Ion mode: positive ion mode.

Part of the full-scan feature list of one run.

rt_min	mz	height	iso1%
0.36	284.081	8.3e3	-
0.36	102.056	7.3e3	-
0.36	446.000	6.7e3	-
0.36	467.975	5.8e3	-
0.37	340.022	7.1e3	-
0.37	334.040	4.4e3	-
0.37	543.139	2.1e4	18
0.37	261.104	1.8e4	-
0.37	114.066	1.7e4	-
0.37	129.066	5.1e3	-
0.37	113.000	4.0e3	-
0.38	146.117	3.5e4	-
0.38	427.099	3.0e4	16
0.38	465.056	1.5e4	-
0.38	527.164	1.4e4	-
0.38	264.121	1.2e4	-
0.38	204.154	1.2e4	-
0.38	138.055	8.2e3	-
0.38	449.081	6.1e3	-
0.38	292.108	5.9e3	-
0.38	332.100	5.7e3	-
0.38	466.139	3.8e3	-
0.38	689.220	1.8e4	-
0.38	102.091	8.8e3	-
0.38	317.196	7.2e3	-
0.38	450.165	5.8e3	-
0.38	706.197	5.1e3	56
0.38	488.263	3.9e3	-
0.39	230.097	3.3e4	18
0.39	363.190	1.6e4	-
0.39	867.249	1.4e4	29
0.39	851.274	1.3e4	33
0.39	369.253	1.0e4	23
0.39	345.218	9.3e3	23
0.39	546.304	6.1e3	-
0.39	374.221	5.5e3	-
0.39	228.981	4.5e3	-
0.39	311.968	4.0e3	-
0.39	329.196	3.8e3	20
0.40	247.044	4.0e4	6
0.40	136.062	2.8e4	-
0.40	348.072	2.3e4	9
0.40	112.050	1.7e4	-
0.40	188.129	1.7e4	-
0.40	263.018	1.6e4	-
0.40	246.093	1.5e4	-
0.40	362.016	1.3e4	-
0.40	176.038	1.1e4	-
0.40	386.244	1.1e4	-
0.40	346.043	1.1e4	-
0.40	324.061	1.1e4	-
0.40	360.228	9.5e3	-
0.40	272.173	8.9e3	-
0.40	343.212	8.6e3	-
0.40	499.123	7.6e3	-
0.40	541.305	7.5e3	-
0.40	375.224	6.8e3	-
0.40	371.115	6.6e3	-
0.40	428.290	6.2e3	-
0.40	432.159	5.8e3	-
0.40	271.690	5.4e3	-
0.40	315.060	4.9e3	-
0.40	314.083	4.8e3	-
0.40	385.133	4.4e3	-
0.40	390.238	3.9e3	-
0.40	331.208	3.9e3	-
0.40	461.273	3.9e3	-
0.40	447.170	3.9e3	-
0.40	88.021	3.8e3	-
0.40	277.103	2.2e4	-
0.40	361.189	2.1e4	-
0.40	192.159	1.1e4	-
0.40	542.371	9.1e3	-
0.40	172.134	6.0e3	-
0.40	238.039	5.0e3	-
0.41	405.212	2.0e4	15
0.41	192.033	6.9e3	-
0.41	271.154	6.5e3	-
0.41	223.965	4.3e3	-
0.41	136.932	1.9e4	-
0.41	161.981	6.1e3	15
0.41	275.939	5.0e3	-
0.42	193.931	7.3e3	-
0.42	316.998	5.2e3	-
0.42	179.991	4.0e3	-
0.42	270.955	7.1e3	-
0.43	218.983	9.6e3	-
0.43	204.998	9.5e3	-
0.46	195.970	2.1e4	-
0.47	236.995	4.1e3	-
0.48	232.016	7.3e3	-
0.49	646.046	7.2e3	-
0.51	214.918	7.1e3	-
0.51	159.968	9.9e3	-
0.51	192.032	5.4e3	-
0.51	123.040	5.2e3	-
0.52	136.062	1.4e4	-
0.52	246.090	5.7e3	-
0.52	316.057	3.9e4	-
0.52	273.956	2.5e4	-
